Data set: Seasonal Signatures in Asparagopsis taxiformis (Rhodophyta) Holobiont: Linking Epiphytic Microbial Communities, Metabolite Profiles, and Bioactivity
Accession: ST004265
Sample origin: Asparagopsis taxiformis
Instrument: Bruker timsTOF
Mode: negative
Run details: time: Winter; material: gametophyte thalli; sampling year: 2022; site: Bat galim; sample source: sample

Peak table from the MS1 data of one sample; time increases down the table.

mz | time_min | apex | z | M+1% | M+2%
300.8368 | 6.99 | 6.9e4 | 1 | 7 | 52
238.7539 | 6.99 | 4.8e4 | - | - | -
240.7519 | 6.99 | 4.7e4 | - | - | -
298.8387 | 6.99 | 3.3e4 | - | - | -
612.6190 | 6.99 | 2.8e4 | - | - | -
614.6166 | 6.99 | 2.6e4 | - | - | -
534.5863 | 6.99 | 2.2e4 | - | - | -
242.7498 | 6.99 | 1.6e4 | - | - | -
236.7560 | 6.99 | 1.5e4 | - | - | -
616.6143 | 6.99 | 1.4e4 | - | - | -
610.6206 | 6.99 | 1.3e4 | - | - | -
598.6032 | 6.99 | 1.2e4 | - | - | -
600.6011 | 6.99 | 1.1e4 | - | - | -
424.6681 | 6.99 | 9.5e3 | - | - | -
318.8472 | 6.99 | 8.9e3 | - | - | -
387.8660 | 7.02 | 1.0e4 | - | - | -
199.1705 | 7.06 | 5.6e4 | 1 | 12 | -
216.8331 | 7.06 | 3.6e4 | - | - | -
214.8351 | 7.06 | 1.9e4 | - | - | -
218.8310 | 7.06 | 1.6e4 | - | - | -
574.5408 | 7.15 | 2.9e4 | - | - | -
325.1848 | 7.15 | 2.6e4 | 1 | 24 | -
572.5430 | 7.15 | 2.5e4 | - | - | -
576.5386 | 7.15 | 1.8e4 | - | - | -
570.5451 | 7.15 | 1.2e4 | - | - | -
618.4907 | 7.18 | 4.1e5 | 1 | 7 | 75
616.4928 | 7.18 | 3.3e5 | 1 | 7 | -
378.7470 | 7.18 | 1.4e5 | 1 | 7 | 106
614.4949 | 7.18 | 1.3e5 | 1 | 7 | -
622.4863 | 7.18 | 1.2e5 | 1 | 6 | 18
692.5267 | 7.18 | 5.1e4 | 1 | 11 | 83
376.7492 | 7.18 | 4.9e4 | - | - | -
382.7429 | 7.18 | 4.8e4 | - | - | -
690.5288 | 7.18 | 4.0e4 | 1 | 11 | -
678.5118 | 7.18 | 3.2e4 | - | - | -
676.5141 | 7.18 | 2.5e4 | - | - | -
680.5093 | 7.18 | 2.4e4 | - | - | -
612.4970 | 7.18 | 2.1e4 | - | - | -
696.5200 | 7.18 | 1.8e4 | - | - | -
688.5315 | 7.18 | 1.7e4 | - | - | -
286.8209 | 7.18 | 1.7e4 | - | - | -
192.8788 | 7.18 | 1.5e4 | - | - | -
190.8810 | 7.18 | 1.5e4 | - | - | -
682.5079 | 7.18 | 1.1e4 | - | - | -
284.8230 | 7.18 | 1.0e4 | - | - | -
712.4323 | 7.18 | 9.6e3 | - | - | -
674.5166 | 7.18 | 9.4e3 | - | - | -
714.4304 | 7.18 | 9.2e3 | - | - | -
592.6104 | 7.24 | 2.2e4 | - | - | -
594.6086 | 7.24 | 2.2e4 | - | - | -
512.6844 | 7.24 | 1.4e4 | - | - | -
590.6132 | 7.24 | 1.1e4 | - | - | -
596.6060 | 7.24 | 1.0e4 | - | - | -
514.6822 | 7.24 | 1.0e4 | - | - | -
672.5954 | 7.24 | 9.9e3 | - | - | -
510.6861 | 7.24 | 9.2e3 | - | - | -
292.8144 | 7.27 | 2.0e4 | - | - | -
290.8164 | 7.27 | 1.9e4 | - | - | -
716.5448 | 7.29 | 2.8e4 | 1 | 13 | 77
714.5465 | 7.29 | 2.1e4 | 1 | 15 | -
712.5466 | 7.29 | 1.0e4 | - | - | -
604.6464 | 7.35 | 4.7e4 | 1 | 13 | 97
602.6485 | 7.35 | 2.3e4 | 1 | 11 | -
608.6424 | 7.35 | 2.1e4 | 1 | 13 | 20
686.5702 | 7.35 | 1.8e4 | 1 | 14 | 76
684.5724 | 7.35 | 1.3e4 | - | - | -
188.9395 | 7.35 | 1.2e4 | - | - | -
172.8431 | 7.37 | 1.3e4 | - | - | -
339.2000 | 7.39 | 1.6e4 | 1 | 22 | -
656.5651 | 7.47 | 9.2e3 | - | - | -
652.5694 | 7.49 | 3.3e4 | 1 | 12 | 66
650.5716 | 7.49 | 2.8e4 | 1 | 12 | -
648.5733 | 7.49 | 1.5e4 | 1 | 13 | -
750.5061 | 7.49 | 1.4e4 | 1 | 15 | 81
748.5079 | 7.49 | 9.6e3 | - | - | -
632.6054 | 7.53 | 3.5e4 | 1 | 14 | 100
538.6636 | 7.53 | 3.0e4 | 1 | 11 | 56
794.4557 | 7.53 | 2.4e4 | 1 | 16 | 91
213.1862 | 7.53 | 2.2e4 | - | - | -
536.6656 | 7.53 | 1.8e4 | 1 | 12 | -
630.6074 | 7.53 | 1.8e4 | 1 | 14 | -
494.6734 | 7.53 | 1.8e4 | 1 | 10 | 57
636.6013 | 7.53 | 1.8e4 | 1 | 12 | 26
792.4576 | 7.53 | 1.5e4 | 1 | 12 | -
798.4530 | 7.53 | 1.5e4 | 1 | 11 | 33
492.6753 | 7.53 | 1.2e4 | - | - | -
696.5190 | 7.56 | 7.4e4 | 1 | 12 | 71
694.5208 | 7.56 | 5.6e4 | - | - | -
692.5227 | 7.56 | 2.4e4 | - | - | -
700.5146 | 7.56 | 2.3e4 | 1 | 13 | 24
345.2473 | 7.64 | 5.8e5 | 1 | 21 | 5
367.2290 | 7.64 | 2.1e4 | 1 | 21 | 7
297.2441 | 7.64 | 1.7e4 | 1 | 21 | -
473.2825 | 7.64 | 9.4e3 | - | - | -
476.3418 | 7.70 | 1.6e4 | 1 | 31 | -
299.2019 | 7.77 | 4.4e4 | 1 | 21 | -
618.6080 | 7.83 | 8.9e3 | - | - | -
233.1549 | 7.88 | 2.0e4 | 1 | 18 | -
239.2020 | 7.88 | 9.7e3 | - | - | -
590.6663 | 7.91 | 1.6e4 | 1 | 14 | 100
389.2192 | 7.91 | 1.0e4 | 1 | 28 | -
588.6671 | 7.91 | 9.1e3 | - | - | -
255.2333 | 7.97 | 4.5e4 | 1 | 17 | -
512.7567 | 7.99 | 1.1e4 | - | - | -
594.5643 | 7.99 | 9.4e3 | - | - | -
359.2630 | 7.99 | 8.8e3 | 1 | 24 | -
227.2019 | 8.02 | 3.8e6 | 1 | 15 | 1
638.5137 | 8.02 | 8.2e4 | 1 | 10 | 71
636.5157 | 8.02 | 6.1e4 | 1 | 10 | -
160.8432 | 8.02 | 4.1e4 | - | - | -
238.7539 | 8.02 | 2.6e4 | - | - | -
240.7519 | 8.02 | 2.5e4 | - | - | -
642.5099 | 8.02 | 2.4e4 | - | - | -
634.5176 | 8.02 | 2.4e4 | - | - | -
684.5017 | 8.02 | 2.3e4 | - | - | -
686.4993 | 8.02 | 2.3e4 | - | - | -
158.8451 | 8.02 | 1.9e4 | - | - | -
162.8410 | 8.02 | 1.9e4 | - | - | -
682.5040 | 8.02 | 1.3e4 | - | - | -
286.7400 | 8.02 | 1.3e4 | - | - | -
688.4975 | 8.02 | 1.0e4 | - | - | -
242.7497 | 8.02 | 9.1e3 | - | - | -
236.7560 | 8.02 | 8.8e3 | - | - | -
738.5657 | 8.02 | 8.8e3 | 1 | 17 | 75
116.9285 | 8.09 | 2.8e4 | - | - | -
520.6086 | 8.09 | 9.9e3 | - | - | -
518.6098 | 8.12 | 9.2e3 | - | - | -
658.6572 | 8.26 | 8.8e3 | - | - | -
205.1599 | 8.28 | 2.1e5 | 1 | 14 | 1
722.5705 | 8.28 | 1.4e4 | 1 | 17 | 78
720.5716 | 8.28 | 1.2e4 | - | - | -
253.2176 | 8.36 | 1.5e5 | 1 | 17 | -
373.2782 | 8.43 | 5.8e4 | 1 | 27 | -
281.2488 | 8.44 | 1.1e4 | 1 | 19 | -
241.2174 | 8.50 | 3.7e5 | 1 | 16 | 2
802.4788 | 8.54 | 1.0e4 | - | - | -
800.4810 | 8.54 | 9.3e3 | - | - | -
353.3065 | 8.57 | 1.8e4 | 1 | 24 | -
301.2177 | 8.66 | 2.0e4 | 1 | 24 | -
417.2506 | 8.66 | 1.9e4 | 1 | 26 | -
484.3062 | 8.66 | 9.0e3 | - | - | -
279.2332 | 8.71 | 2.5e4 | 1 | 21 | -
359.2627 | 8.71 | 1.3e4 | 1 | 21 | -
352.3221 | 8.78 | 1.4e4 | - | - | -
412.3431 | 8.78 | 1.2e4 | - | - | -
267.2332 | 8.81 | 3.5e4 | 1 | 17 | -
255.2331 | 8.97 | 1.9e7 | 1 | 22 | 2
585.5283 | 8.97 | 1.1e5 | 1 | 43 | 12
255.7121 | 8.97 | 1.0e5 | - | - | -
533.4550 | 8.97 | 7.4e4 | 1 | 36 | -
511.4729 | 8.97 | 6.8e4 | 1 | 36 | -
255.6884 | 8.97 | 6.6e4 | - | - | -
255.7018 | 8.97 | 5.7e4 | - | - | -
255.5837 | 8.97 | 2.9e4 | 3 | 43 | -
663.5054 | 8.97 | 2.9e4 | 1 | 49 | 17
255.5710 | 8.97 | 2.7e4 | - | - | -
255.6032 | 8.97 | 2.6e4 | - | - | -
255.5510 | 8.97 | 2.6e4 | - | - | -
255.5317 | 8.97 | 2.4e4 | - | - | -
255.6582 | 8.97 | 2.2e4 | 2 | 53 | -
255.6384 | 8.97 | 2.2e4 | - | - | -
886.5015 | 8.97 | 2.2e4 | 1 | 47 | -
255.6740 | 8.97 | 2.1e4 | - | - | -
295.2258 | 8.97 | 1.7e4 | - | - | -
337.2365 | 8.97 | 1.6e4 | 1 | 17 | -
255.8126 | 8.97 | 1.6e4 | - | - | -
445.2397 | 8.97 | 1.5e4 | - | - | -
255.7545 | 8.97 | 1.4e4 | - | - | -
561.4373 | 8.97 | 1.3e4 | 1 | 49 | -
729.6248 | 8.97 | 1.3e4 | 1 | 60 | 24
256.0168 | 8.97 | 1.1e4 | - | - | -
355.1584 | 8.97 | 1.1e4 | - | - | -
676.2694 | 9.00 | 2.3e4 | 1 | 28 | -
896.5428 | 9.00 | 1.4e4 | 1 | 50 | -
323.2206 | 9.00 | 1.3e4 | 1 | 23 | -
255.8340 | 9.00 | 9.6e3 | - | - | -
690.2833 | 9.04 | 5.4e4 | 1 | 30 | -
658.2776 | 9.04 | 1.1e4 | 1 | 29 | -
284.2597 | 9.07 | 1.5e4 | 1 | 21 | -
303.2334 | 9.15 | 4.9e4 | 1 | 23 | -
401.3095 | 9.18 | 5.2e4 | 1 | 28 | -
434.2463 | 9.21 | 8.9e3 | - | - | -
700.3242 | 9.24 | 8.7e4 | 1 | 32 | 7
295.2644 | 9.24 | 1.3e4 | 1 | 26 | -
516.2882 | 9.24 | 1.1e4 | 1 | 32 | -
695.3120 | 9.27 | 2.8e5 | 1 | 37 | 9
281.2489 | 9.27 | 2.3e5 | 1 | 20 | -
681.2964 | 9.27 | 1.4e5 | 1 | 33 | 8
441.0833 | 9.27 | 3.5e4 | 1 | 21 | 50
439.0852 | 9.27 | 1.8e4 | 1 | 22 | -
680.3180 | 9.27 | 1.4e4 | - | - | -
499.3645 | 9.27 | 1.4e4 | - | - | -
460.3468 | 9.31 | 1.3e5 | 1 | 28 | 7
446.3308 | 9.31 | 6.8e4 | 1 | 30 | 7
400.3255 | 9.31 | 5.3e4 | 1 | 27 | -
436.3019 | 9.31 | 2.1e4 | 1 | 35 | 38
686.3086 | 9.34 | 1.3e5 | 1 | 32 | 6
443.2421 | 9.41 | 3.1e4 | - | - | -
453.2710 | 9.41 | 2.4e4 | 1 | 33 | 12
172.9105 | 9.41 | 1.1e4 | - | - | -
407.2655 | 9.44 | 8.3e4 | 1 | 30 | 11
467.2867 | 9.44 | 2.3e4 | 1 | 33 | -
269.2488 | 9.46 | 3.8e5 | 1 | 19 | 2
599.5446 | 9.46 | 9.1e3 | 1 | 46 | -
444.2444 | 9.48 | 9.4e3 | - | - | -
479.3744 | 9.53 | 5.4e4 | 1 | 34 | -
465.3583 | 9.53 | 1.4e4 | - | - | -
242.1765 | 9.59 | 9.6e4 | 1 | 15 | -
157.1236 | 9.59 | 5.1e4 | - | - | -
415.3255 | 9.59 | 2.3e4 | 1 | 24 | -
295.2646 | 9.62 | 1.6e5 | 1 | 22 | -
658.2778 | 9.62 | 3.9e4 | 1 | 29 | 5
672.2933 | 9.62 | 1.7e4 | 1 | 34 | -
258.8437 | 9.82 | 1.5e4 | - | - | -
339.3270 | 9.88 | 2.5e4 | 1 | 22 | -
658.2774 | 9.91 | 7.4e4 | 1 | 27 | 5
672.2928 | 9.91 | 3.3e4 | 1 | 29 | -
476.2760 | 9.91 | 1.5e4 | 1 | 29 | -
556.3010 | 9.91 | 1.0e4 | 1 | 33 | -
479.3740 | 9.91 | 9.0e3 | 1 | 36 | -
283.2644 | 9.94 | 3.5e6 | 1 | 18 | 2
686.3086 | 9.94 | 5.6e5 | 1 | 31 | 5
700.3242 | 9.94 | 2.1e5 | 1 | 32 | 6
613.5599 | 9.94 | 6.4e4 | 1 | 47 | 13
312.2911 | 9.94 | 3.5e4 | 1 | 26 | -
516.2885 | 9.94 | 3.5e4 | 1 | 30 | 5
640.3032 | 9.94 | 2.8e4 | 1 | 30 | 6
676.2789 | 9.94 | 2.0e4 | 1 | 33 | 38
924.5738 | 9.94 | 1.8e4 | 1 | 49 | -
496.2821 | 9.94 | 1.4e4 | 1 | 26 | -
391.0213 | 9.94 | 1.3e4 | 1 | 13 | -
757.6558 | 9.94 | 1.1e4 | 1 | 54 | -
666.3025 | 9.94 | 9.0e3 | 1 | 33 | -
680.3180 | 9.94 | 8.8e3 | 1 | 33 | -
429.3409 | 9.97 | 7.4e4 | 1 | 29 | -
365.3426 | 10.03 | 2.0e4 | 1 | 28 | -
445.3686 | 10.15 | 1.3e5 | 1 | 32 | 5
451.2930 | 10.21 | 1.1e4 | - | - | -
720.2933 | 10.27 | 1.2e4 | 1 | 30 | -
309.2802 | 10.29 | 2.7e4 | 1 | 24 | -
311.2955 | 10.33 | 5.7e4 | - | - | -
963.6250 | 10.33 | 1.0e4 | 1 | 58 | 18
977.6404 | 10.33 | 1.0e4 | 1 | 55 | 22
697.4064 | 10.36 | 1.2e4 | - | - | -
389.3092 | 10.39 | 1.3e5 | 1 | 28 | 6
375.2936 | 10.39 | 8.7e4 | 1 | 28 | -
367.3579 | 10.39 | 3.0e4 | 1 | 29 | -
459.3264 | 10.39 | 1.2e4 | 1 | 36 | -
443.3556 | 10.45 | 1.6e4 | 1 | 29 | -
686.3081 | 10.48 | 2.4e5 | 1 | 31 | 5
700.3237 | 10.48 | 9.1e4 | 1 | 32 | 6
297.2800 | 10.48 | 6.6e4 | 1 | 22 | -
323.2956 | 10.48 | 2.6e4 | 1 | 26 | -
676.2775 | 10.48 | 1.5e4 | 1 | 33 | 35
516.2875 | 10.48 | 1.0e4 | - | - | -
663.3651 | 10.48 | 9.0e3 | - | - | -
329.2883 | 10.57 | 9.4e4 | 1 | 26 | 6
668.3178 | 10.60 | 2.5e4 | 1 | 32 | 6
682.3332 | 10.60 | 1.1e4 | 1 | 29 | -
823.5569 | 10.66 | 1.6e4 | 1 | 49 | 17
720.2942 | 10.66 | 1.0e4 | 1 | 32 | -
112.9856 | 10.69 | 3.4e4 | - | - | -
450.2962 | 10.69 | 1.8e4 | - | - | -
837.5726 | 10.69 | 1.4e4 | 1 | 45 | 16
459.3267 | 10.69 | 8.8e3 | 1 | 28 | -
688.5809 | 10.73 | 7.7e4 | - | - | -
326.2705 | 10.73 | 3.5e4 | 1 | 20 | -
695.4272 | 10.73 | 3.2e4 | 1 | 44 | 14
623.4529 | 10.73 | 1.8e4 | 1 | 39 | -
736.2886 | 10.73 | 1.1e4 | 1 | 33 | -
519.3906 | 10.76 | 3.0e5 | 1 | 39 | 13
618.4843 | 10.76 | 4.0e4 | 1 | 43 | 14
124.9244 | 10.76 | 1.9e4 | - | - | -
542.1675 | 10.76 | 1.8e4 | - | - | -
126.9222 | 10.76 | 1.6e4 | - | - | -
532.1389 | 10.76 | 1.5e4 | - | - | -
496.1623 | 10.76 | 1.3e4 | - | - | -
534.1373 | 10.76 | 1.1e4 | - | - | -
831.6745 | 10.76 | 1.0e4 | 1 | 63 | -
544.1660 | 10.76 | 8.8e3 | - | - | -
449.2943 | 10.79 | 4.6e4 | - | - | -
305.1976 | 10.79 | 3.8e4 | - | - | -
162.9827 | 10.79 | 2.2e4 | - | - | -
713.4376 | 10.82 | 1.0e4 | 1 | 44 | -
336.3274 | 10.88 | 1.4e5 | 1 | 23 | -
617.4821 | 10.88 | 7.9e4 | - | - | -
396.3485 | 10.88 | 1.3e4 | - | - | -
654.3021 | 10.91 | 7.0e4 | 1 | 29 | -
484.3055 | 10.91 | 4.4e4 | 1 | 27 | -
786.6718 | 10.91 | 1.8e4 | - | - | -
681.4123 | 10.91 | 1.4e4 | 1 | 42 | 17
462.3588 | 10.95 | 7.9e4 | 1 | 28 | -
523.2749 | 10.95 | 1.1e4 | 1 | 34 | 65
718.3144 | 10.98 | 1.0e6 | 1 | 30 | 6
704.2989 | 10.98 | 9.3e5 | 1 | 30 | 5
312.2912 | 10.98 | 2.7e5 | 1 | 21 | 2
694.2701 | 10.98 | 2.1e5 | 1 | 27 | 34
423.0274 | 10.98 | 4.4e4 | 1 | 13 | -
641.5729 | 10.98 | 3.0e4 | 1 | 52 | 21
457.3719 | 10.98 | 2.8e4 | 1 | 30 | -
551.3625 | 10.98 | 2.1e4 | 1 | 44 | 20
598.2749 | 10.98 | 1.6e4 | 1 | 31 | -
306.1995 | 10.98 | 9.6e3 | - | - | -
611.3292 | 10.98 | 8.7e3 | 1 | 49 | 28
473.3850 | 11.01 | 2.2e5 | 1 | 37 | 11
509.3618 | 11.01 | 1.8e5 | 1 | 35 | 42
687.5781 | 11.01 | 1.4e5 | - | - | -
533.4062 | 11.01 | 1.3e5 | 1 | 41 | 14
701.5937 | 11.01 | 8.6e4 | 1 | 50 | 22
677.5494 | 11.01 | 8.2e4 | 1 | 52 | 49
533.3519 | 11.01 | 5.5e4 | 1 | 39 | 19
587.3394 | 11.01 | 3.5e4 | 1 | 42 | 53
239.0778 | 11.01 | 3.3e4 | 1 | 16 | 12
689.5795 | 11.01 | 3.1e4 | 1 | 36 | -
579.3574 | 11.01 | 3.1e4 | 1 | 45 | 19
785.6692 | 11.01 | 2.7e4 | - | - | -
653.4588 | 11.01 | 2.4e4 | 1 | 47 | 51
409.0116 | 11.01 | 1.8e4 | 1 | 10 | -
380.7142 | 11.01 | 1.5e4 | - | - | -
821.6453 | 11.01 | 9.6e3 | 1 | 61 | 64
773.5416 | 11.04 | 7.6e4 | 1 | 46 | 15
787.5568 | 11.04 | 6.2e4 | 1 | 47 | 15
763.5126 | 11.04 | 2.4e4 | 1 | 43 | 42
593.3738 | 11.04 | 2.0e4 | 1 | 45 | 23
365.1641 | 11.04 | 1.4e4 | 1 | 36 | 19
658.2884 | 11.04 | 1.2e4 | - | - | -
727.5361 | 11.04 | 8.8e3 | 1 | 53 | 18
648.3114 | 11.07 | 2.4e4 | 1 | 31 | -
668.3180 | 11.07 | 1.9e4 | 1 | 33 | -
493.3900 | 11.07 | 1.6e4 | 1 | 37 | -
662.3268 | 11.07 | 1.5e4 | 1 | 32 | -
691.3961 | 11.07 | 1.4e4 | 1 | 49 | -
479.3739 | 11.07 | 9.0e3 | - | - | -
311.2958 | 11.10 | 2.0e5 | - | - | -
884.4934 | 11.10 | 1.4e4 | 1 | 54 | 18
930.4989 | 11.10 | 1.2e4 | - | - | -
801.5727 | 11.15 | 1.0e4 | 1 | 55 | 20
711.4210 | 11.15 | 9.5e3 | 1 | 44 | -
434.3086 | 11.19 | 3.6e4 | 1 | 25 | -
337.3113 | 11.19 | 1.9e4 | 1 | 24 | -
920.4691 | 11.25 | 1.4e4 | - | - | -
112.9856 | 11.29 | 4.5e4 | - | - | -
158.9910 | 11.29 | 1.7e4 | - | - | -
460.3431 | 11.31 | 3.1e4 | 1 | 32 | -
282.2805 | 11.36 | 4.6e4 | 1 | 22 | -
672.2731 | 11.38 | 9.4e3 | 1 | 34 | -
686.3084 | 11.41 | 2.6e5 | 1 | 33 | 6
700.3241 | 11.41 | 9.6e4 | 1 | 30 | 6
676.2793 | 11.41 | 2.0e4 | 1 | 29 | 38
516.2883 | 11.41 | 9.0e3 | 1 | 32 | -
497.3403 | 11.51 | 1.3e4 | 1 | 32 | 38
483.3252 | 11.51 | 9.7e3 | 1 | 33 | 36
695.4277 | 11.58 | 1.9e4 | 1 | 44 | 14
236.9164 | 11.66 | 3.3e4 | - | - | -
238.9125 | 11.69 | 1.9e4 | - | - | -
116.9285 | 12.11 | 4.0e4 | - | - | -
506.8330 | 12.13 | 1.2e4 | - | - | -
400.8686 | 12.15 | 4.1e4 | - | - | -
228.9322 | 12.17 | 2.3e4 | - | - | -
312.9148 | 12.18 | 1.2e4 | - | - | -
294.9043 | 12.20 | 2.6e4 | - | - | -
144.9756 | 12.20 | 2.1e4 | - | - | -
100.9858 | 12.20 | 1.6e4 | - | - | -
206.9502 | 12.20 | 1.4e4 | - | - | -
347.8872 | 12.20 | 1.2e4 | - | - | -
188.9395 | 12.22 | 3.5e4 | - | - | -
612.7980 | 12.22 | 1.2e4 | - | - | -
367.8833 | 12.22 | 1.1e4 | 1 | 19 | -
334.8967 | 12.23 | 3.4e4 | - | - | -
194.9061 | 12.23 | 1.4e4 | - | - | -
440.8610 | 12.25 | 1.7e4 | - | - | -
122.9676 | 12.25 | 9.4e3 | - | - | -
400.8685 | 13.64 | 1.1e4 | - | - | -
239.0781 | 13.71 | 3.0e4 | 1 | 19 | 9
122.9677 | 13.71 | 9.4e3 | - | - | -
293.1765 | 13.76 | 5.6e4 | 1 | 21 | -
236.1059 | 13.76 | 1.6e4 | - | - | -
221.1547 | 13.76 | 1.0e4 | - | - | -
235.1217 | 13.94 | 1.3e4 | - | - | -
305.1979 | 14.38 | 1.9e4 | 1 | 23 | 8
473.3854 | 14.40 | 1.0e4 | - | - | -
365.1644 | 14.42 | 9.0e3 | 1 | 29 | -
389.3095 | 14.44 | 9.7e3 | 1 | 34 | -
329.2887 | 14.49 | 1.7e4 | - | - | -
407.2657 | 14.50 | 2.4e4 | 1 | 33 | -
205.1600 | 14.64 | 4.1e4 | 1 | 15 | -
227.2020 | 14.75 | 1.9e4 | 1 | 17 | -
